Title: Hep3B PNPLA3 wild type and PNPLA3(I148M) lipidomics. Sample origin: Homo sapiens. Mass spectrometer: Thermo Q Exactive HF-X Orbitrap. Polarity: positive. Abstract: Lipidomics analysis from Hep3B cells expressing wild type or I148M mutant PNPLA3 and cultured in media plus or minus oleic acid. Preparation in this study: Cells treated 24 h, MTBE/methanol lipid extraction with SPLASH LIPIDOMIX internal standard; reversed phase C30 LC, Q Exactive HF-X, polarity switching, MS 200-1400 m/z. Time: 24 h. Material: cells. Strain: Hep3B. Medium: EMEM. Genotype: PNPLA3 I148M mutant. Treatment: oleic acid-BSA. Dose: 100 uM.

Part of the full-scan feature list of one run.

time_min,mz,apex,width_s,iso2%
15.88,664.6347,2.5e6,5,-
15.88,652.5874,2.0e6,6,-
15.88,657.5428,2.0e6,5,-
15.88,658.5508,1.5e6,6,-
15.88,748.5839,1.3e6,9,-
15.88,339.2891,1.3e6,8,-
15.88,685.5168,1.0e6,6,-
15.88,584.5760,9.4e5,5,-
15.88,1277.1333,7.9e5,4,-
15.88,711.5318,7.3e5,6,-
15.88,1251.1176,6.4e5,6,-
15.89,766.6548,4.4e6,6,13
15.89,806.6476,4.3e6,6,14
15.89,690.6031,3.1e6,7,18
15.89,695.5581,1.3e6,6,-
15.89,647.5600,6.4e5,7,-
15.89,327.2890,6.2e5,6,-
15.91,626.5713,1.6e6,8,-
15.91,703.6542,7.1e5,100,-
15.92,824.6518,5.2e6,17,-
15.92,872.6408,1.9e6,14,-
15.92,631.5271,1.7e6,6,-
15.92,1178.8127,1.0e6,5,-
15.92,821.5272,7.1e5,5,-
15.94,716.6181,8.1e6,5,10
15.94,721.5738,3.5e6,5,-
15.94,737.5472,1.7e6,6,-
15.95,838.6293,3.2e6,23,-
15.95,527.4345,8.2e5,196,-
15.95,417.3357,6.5e5,6,-
15.98,787.7366,8.8e5,12,-
15.98,861.6833,7.4e5,13,-
16.00,840.7026,3.2e6,17,-
16.00,864.6454,2.7e6,16,-
16.00,811.6598,1.8e6,13,-
16.00,876.6456,1.0e6,7,-
16.04,839.6996,5.8e6,17,-
16.04,850.6683,4.4e6,19,-
16.04,845.6718,1.0e6,18,-
16.04,826.6630,6.3e5,15,-
16.04,781.2459,6.1e5,8,-
16.04,794.1686,5.9e5,9,-
16.04,806.6060,5.9e5,8,-
16.06,666.6377,9.5e5,4,-
16.10,791.6346,3.4e6,20,-
16.10,594.6011,1.9e6,12,-
16.10,615.5799,8.0e5,12,-
16.10,615.4868,7.5e5,148,-
16.10,659.5132,5.9e5,159,-
16.12,1339.8819,5.2e6,7,37
16.12,1356.9088,3.3e6,6,29
16.12,1361.8633,1.9e6,6,29
16.13,678.6504,2.8e6,5,-
16.13,672.5683,1.2e6,5,-
16.13,847.6285,9.0e5,17,-
16.15,593.5975,4.5e6,12,-
16.15,892.6785,2.6e6,13,-
16.15,960.7345,1.2e6,6,-
16.15,800.6704,7.2e5,7,-
16.16,790.6305,7.0e6,20,-
16.16,1152.7976,5.9e6,5,26
16.16,810.6836,4.5e6,5,18
16.16,832.6631,3.1e6,5,17
16.16,868.6779,2.2e6,32,-
16.16,1005.8556,1.1e6,35,-
16.16,664.6218,7.0e5,5,-
16.18,716.6198,7.0e5,6,-
16.19,598.5916,7.2e5,8,-
16.21,1162.8183,2.1e6,5,27
16.21,695.5577,1.0e6,4,-
16.21,690.6027,9.3e5,6,-
16.21,691.6070,7.1e5,9,-
16.22,742.6341,1.4e6,5,22
16.22,747.5926,7.8e5,4,-
16.22,794.6401,7.1e5,28,-
16.23,669.5428,8.9e5,5,-
16.25,664.5868,7.5e5,5,-
16.25,811.6598,6.5e5,8,-
16.26,747.6632,6.0e5,24,-
16.30,730.6584,8.9e5,31,-
16.30,813.6096,7.6e5,13,-
16.30,707.4903,6.2e5,31,-
16.31,792.6712,4.6e6,14,24
16.31,630.5790,2.9e6,8,10
16.31,797.6257,2.9e6,11,15
16.31,766.6550,2.7e6,10,19
16.31,837.6784,2.1e6,11,-
16.31,819.6856,1.5e6,10,18
16.31,271.1513,9.4e5,33,-
16.31,813.5959,9.1e5,12,-
16.31,682.6108,8.8e5,6,-
16.31,493.3883,7.9e5,12,-
16.32,980.2775,6.4e6,6,88
16.32,608.5971,2.6e6,11,-
16.32,771.6102,1.8e6,9,-
16.32,591.5895,1.2e6,10,-
16.32,1007.2885,9.0e5,6,92
16.32,660.6287,8.6e5,6,-
16.32,642.6192,7.6e5,6,-
16.32,652.6312,6.7e5,14,-
16.32,857.6831,6.0e5,13,-
16.36,508.5448,1.1e6,6,-
16.39,572.5759,7.8e5,6,-
16.39,721.5741,6.8e5,4,-
16.40,939.8476,3.8e6,7,24
16.40,590.5865,3.0e6,10,-
16.40,990.7441,1.9e6,7,21
16.40,716.6185,1.1e6,11,-
16.40,609.6007,1.1e6,11,-
16.42,661.5161,5.0e6,6,-
16.42,647.5490,1.8e6,5,-
16.42,852.6427,1.6e6,7,-
16.42,956.8748,7.6e5,8,-
16.43,313.2733,6.6e6,6,-
16.43,846.6240,1.6e6,32,-
16.43,1177.8287,1.1e6,5,-
16.43,623.5603,9.3e5,5,-
16.45,1289.1562,3.7e6,5,37
16.45,815.6363,1.3e6,14,-
16.45,1310.0863,8.8e5,6,48
16.45,919.8786,6.8e5,8,-
16.45,512.3004,6.3e5,25,-
16.46,1158.7841,5.1e6,6,26
16.46,632.6330,3.3e6,5,9
16.46,1118.7914,2.6e6,5,31
16.46,832.6207,2.2e6,6,-
16.46,644.4942,1.1e6,220,-
16.46,1336.1003,1.1e6,6,71
16.46,876.8009,8.6e5,11,-
16.46,214.3635,7.8e5,6,-
16.46,733.5244,6.7e5,4,-
16.48,1315.1715,5.3e6,5,47
16.48,649.5764,4.3e6,6,10
16.48,985.8808,2.4e6,162,-
16.48,699.6032,1.9e6,99,-
16.48,841.7145,1.3e6,13,18
16.48,902.8163,1.2e6,14,-
16.48,1000.7633,6.1e5,5,-
16.48,739.5447,6.1e5,5,-
16.49,827.6996,8.4e6,14,17
16.49,648.6281,3.6e6,5,25
16.49,630.6177,2.6e6,5,-
16.49,693.6129,1.6e6,6,-
16.49,722.6286,7.9e5,6,-
16.51,798.6811,6.4e6,6,13
16.51,790.6862,2.9e6,18,-
16.51,780.6704,1.9e6,6,19
16.52,614.5713,5.2e6,5,7
16.52,579.5343,2.2e6,5,-
16.52,830.7076,1.3e6,6,-
16.52,820.6609,1.2e6,6,-
16.52,1216.0656,1.1e6,4,-
16.54,619.5267,4.2e6,5,10
16.54,1242.0803,3.7e6,5,45
16.54,656.5948,2.8e6,5,-
16.54,1263.1401,1.8e6,11,40
16.54,635.5008,1.3e6,5,-
16.54,1237.1252,9.6e5,4,-
16.54,678.6497,8.6e5,5,-
16.54,1279.1478,7.8e5,5,-
16.55,1268.0957,7.7e6,6,36
16.55,661.5163,7.3e6,5,10
16.55,684.6113,1.3e6,151,-
16.55,791.6895,8.9e5,16,-
16.55,965.8633,7.8e5,8,-
16.55,1284.0698,5.9e5,6,49
16.57,352.2455,8.2e5,127,-
16.58,732.5899,1.1e6,6,-
16.60,826.6296,1.2e6,7,-
16.63,692.6180,1.9e6,7,11
16.63,697.5737,1.5e6,5,-
16.65,758.6055,2.2e6,8,-
16.66,580.6022,2.8e6,5,-
16.68,706.6811,1.1e6,7,-
16.68,684.6519,7.4e5,6,-
16.68,239.1487,5.8e5,190,-
16.69,1296.2505,6.0e6,5,43
16.69,686.5845,5.3e6,6,14
16.69,612.6075,4.9e6,5,15
16.69,264.2683,2.1e6,5,-
16.69,676.6709,1.4e6,6,-
16.69,1302.2449,1.4e6,5,47
16.69,1280.2562,1.0e6,5,46
16.69,672.5253,8.8e5,259,-
16.69,826.6678,8.2e5,32,-
16.69,214.3628,7.3e5,9,-
16.69,643.8269,7.2e5,5,-
16.69,1966.8578,6.5e5,4,-
16.69,653.4840,6.5e5,5,-
16.69,635.2716,6.1e5,4,-
16.71,974.7495,7.1e6,5,21
16.71,707.7045,9.1e5,5,-
16.71,654.6381,8.0e5,6,-
16.71,777.7797,7.3e5,6,-
16.71,956.7407,7.2e5,5,-
16.72,654.6118,1.4e6,7,-
16.72,856.6781,6.3e5,12,-
16.74,808.6210,2.4e6,6,-
16.75,989.8613,1.9e6,6,22
16.75,838.6303,1.6e6,6,21
16.77,947.9110,3.4e6,6,21
16.77,1011.9165,2.4e6,7,-
16.77,1026.9469,6.6e5,6,-
16.77,810.6823,6.3e5,5,-
16.78,803.6905,6.1e6,17,-
16.78,823.6663,1.8e6,17,-
16.80,1028.9163,9.7e5,133,-
16.80,760.6204,6.3e5,8,-
16.84,628.5996,2.9e6,6,-
16.84,650.6564,2.0e6,5,-
16.84,838.7118,1.4e6,6,-
16.84,707.4908,6.3e5,46,-
16.86,586.5921,1.1e6,6,-
16.86,634.6129,6.2e5,5,-
16.86,264.2684,6.2e5,6,-
16.88,666.6519,4.8e6,6,9
16.88,660.5689,1.6e6,6,14
16.88,1266.2011,1.1e6,5,39
16.89,674.6450,1.7e6,7,-
16.89,802.6336,1.5e6,7,-
16.89,696.6259,1.2e6,7,-
16.89,656.6338,1.2e6,7,-
16.89,697.6613,6.5e5,7,-
16.92,1103.8078,9.1e5,9,-
16.95,1054.2967,3.0e6,5,95
16.95,850.6285,1.0e6,5,-
16.97,745.6561,6.2e6,184,-
16.97,800.6509,1.1e6,23,-
16.98,1102.8046,1.2e6,11,-
16.98,636.6288,9.6e5,7,-
16.98,820.7033,6.1e5,8,-
17.03,708.6105,1.7e6,9,-
17.03,751.5635,6.9e5,7,-
17.04,876.6464,1.9e6,7,32
17.06,834.6788,5.8e6,6,16
17.06,794.6864,5.5e6,6,14
17.06,633.6347,1.1e6,8,-
17.07,776.6153,6.4e5,6,-
17.09,780.6266,6.1e5,7,-
17.11,692.6660,6.7e6,6,12
17.11,686.5850,2.4e6,6,13
17.11,1318.2323,2.1e6,4,47
17.11,612.6076,1.4e6,6,-
17.11,654.6380,9.9e5,6,-
17.12,876.6846,1.5e6,23,-
17.14,802.6316,7.7e6,7,16
17.15,824.6134,5.9e5,7,-
17.17,729.6598,2.5e6,186,-
17.18,723.6013,4.3e6,138,-
17.18,575.5029,6.5e5,11,-
17.20,1028.7887,1.8e6,7,25
17.21,644.6340,1.6e6,6,23
17.23,662.6442,1.7e6,7,-
17.23,624.6282,1.2e6,7,-
17.23,727.5633,1.1e6,13,-
17.24,820.7037,5.8e5,11,-
17.29,844.6786,6.6e6,22,38
17.29,776.6523,3.2e6,18,15
17.29,650.6422,1.2e6,5,-
17.29,672.6250,6.9e5,5,-
17.29,821.7075,6.2e5,15,-
17.31,802.6711,2.1e6,18,-
17.31,878.6571,8.0e5,8,-
17.31,892.6749,7.7e5,13,-
17.31,822.5464,6.6e5,10,-
17.32,1026.9460,8.8e5,8,-
17.32,905.6698,6.3e5,13,-
17.33,984.9047,5.0e6,5,-
17.33,1011.9165,4.8e6,7,33
17.33,802.6308,3.7e6,7,-
17.33,989.8610,3.4e6,6,24
17.33,703.5677,9.3e5,11,40
17.33,384.3253,7.8e5,171,-
17.33,1025.9323,7.4e5,9,-
17.33,874.6573,6.9e5,21,-
17.35,947.9108,5.1e6,7,23
17.35,369.3513,1.6e6,10,-
17.35,815.7892,1.1e6,14,-
17.35,815.7712,9.5e5,13,-
17.35,698.6080,6.8e5,11,-
17.37,701.5481,7.3e5,6,-
17.37,696.5926,7.0e5,5,-
17.38,808.9377,6.1e5,10,-
17.38,668.6542,5.8e5,6,-
17.40,620.6329,3.7e6,5,11
17.40,852.6840,3.4e6,20,19
17.40,1164.8325,8.2e5,8,37
17.40,642.6149,5.8e5,5,-
17.41,680.6663,2.5e6,6,-
17.41,819.7119,7.8e5,14,-
17.43,828.6460,1.1e6,5,-
17.43,878.6992,9.2e5,31,-
17.44,269.2261,1.3e6,6,-
17.44,624.6279,6.3e5,5,-
17.45,1128.3149,1.8e6,4,97
17.47,668.6178,3.2e6,6,-
17.47,673.5736,2.3e6,5,-
17.47,689.5484,6.2e5,4,-
17.47,313.2735,6.2e5,6,-
17.48,699.5884,6.9e6,5,-
17.48,1283.1570,6.6e6,6,44
17.48,395.3516,2.5e6,6,-
17.48,715.5626,2.2e6,6,-
17.48,1310.1670,1.7e6,7,56
17.48,1288.1121,1.4e6,7,53
17.48,1376.1914,7.4e5,4,-
17.48,633.5814,6.0e5,4,-
17.48,1325.1976,6.0e5,6,-
17.50,1246.1614,2.2e6,6,43
17.50,339.2890,1.9e6,5,-
17.50,659.5955,1.8e6,4,-
17.50,600.6077,8.1e5,9,-
17.51,834.7168,1.4e6,6,-
17.51,860.7333,1.2e6,7,-
17.51,839.6761,1.1e6,4,-
17.51,861.7345,1.1e6,6,-
17.51,720.6507,8.5e5,6,-
17.53,865.6890,9.6e5,7,-
17.53,725.6092,8.1e5,99,-
17.55,818.6620,9.8e5,21,-
17.55,724.6593,7.7e5,5,-
17.55,891.7041,6.8e5,7,-
17.55,887.7482,6.6e5,8,-
17.58,656.6313,2.0e6,6,-
17.58,678.6874,1.5e6,4,-
17.58,810.7178,9.0e5,6,-
17.59,271.1514,1.2e6,128,-
17.59,647.5585,8.2e5,6,-
17.61,936.7659,6.5e5,6,-
17.63,822.6732,3.4e6,34,18
17.63,673.5740,1.8e6,6,-
17.63,816.6500,1.3e6,7,-
17.63,662.6443,1.1e6,6,-
17.63,644.6343,6.4e5,5,-
17.64,854.6581,8.5e5,6,-
17.67,698.6422,2.8e6,7,15
17.67,877.8035,7.6e5,4,-
17.67,786.6373,6.1e5,7,-
17.69,676.6600,3.6e6,7,14
17.69,658.6493,2.5e6,6,25
17.69,720.6970,6.6e5,6,-
17.72,608.6339,6.4e6,6,11
17.72,630.6160,1.1e6,6,-
17.72,652.6729,7.5e5,5,-
17.73,746.6573,2.8e6,172,-
17.76,902.8172,1.8e6,4,38
17.76,876.8020,1.3e6,4,-
17.76,736.6447,9.0e5,14,-
17.76,638.6473,6.2e5,7,-
17.81,1030.8043,2.1e6,8,29
17.81,760.6917,7.4e5,150,-
17.83,1056.8199,7.2e6,6,24
17.83,339.2891,1.1e6,6,-
17.83,1061.7752,8.3e5,6,-
17.84,603.5342,2.6e6,7,13
17.87,862.7487,3.4e6,8,-
17.87,656.6290,2.2e6,5,-
17.87,856.6773,1.6e6,7,21
17.87,867.7040,1.5e6,8,-
17.87,577.5186,1.4e6,10,-
17.87,678.6866,1.4e6,5,-
17.87,1202.3337,1.0e6,5,-
17.87,383.3303,9.7e5,7,-
17.87,912.7646,8.3e5,10,-
17.89,694.6815,6.6e6,5,11
17.89,836.7329,2.7e6,6,27
17.89,688.6004,2.6e6,5,15
17.89,1322.2636,2.4e6,4,46
17.89,614.6232,1.9e6,5,17
17.89,889.7641,1.2e6,25,-
17.89,1300.2816,1.2e6,4,44
17.89,841.6854,9.9e5,6,-
17.89,264.2683,7.0e5,5,-
17.92,886.7503,6.8e5,12,-
17.92,840.7291,5.9e5,5,-
17.95,834.7181,9.2e5,5,-
17.95,808.7020,6.8e5,5,-
17.96,829.7170,2.9e6,26,19
17.98,735.5691,1.4e6,7,18
17.99,762.6602,1.2e6,9,17
17.99,721.5800,6.9e5,6,-
18.03,843.6474,6.1e5,9,-
18.04,838.6913,1.8e6,10,16
18.04,804.6465,7.3e5,6,-
18.07,830.6631,8.1e6,7,18
18.11,995.9106,1.2e6,7,29
18.12,938.7803,1.4e6,7,-
18.14,888.7643,1.5e6,8,-
18.15,914.7227,1.2e6,6,-
18.17,795.6281,7.5e6,6,20
18.17,839.6625,4.4e6,6,23
18.17,817.6097,4.3e6,6,19
18.17,622.6495,1.9e6,5,-
18.17,838.6910,1.8e6,7,-
18.17,833.5838,1.4e6,6,-
18.17,868.6753,1.0e6,6,-
18.17,921.7501,8.9e5,14,-
18.17,881.7591,5.9e5,12,-
18.18,711.5685,1.4e6,7,-
18.18,652.6599,1.2e6,6,-
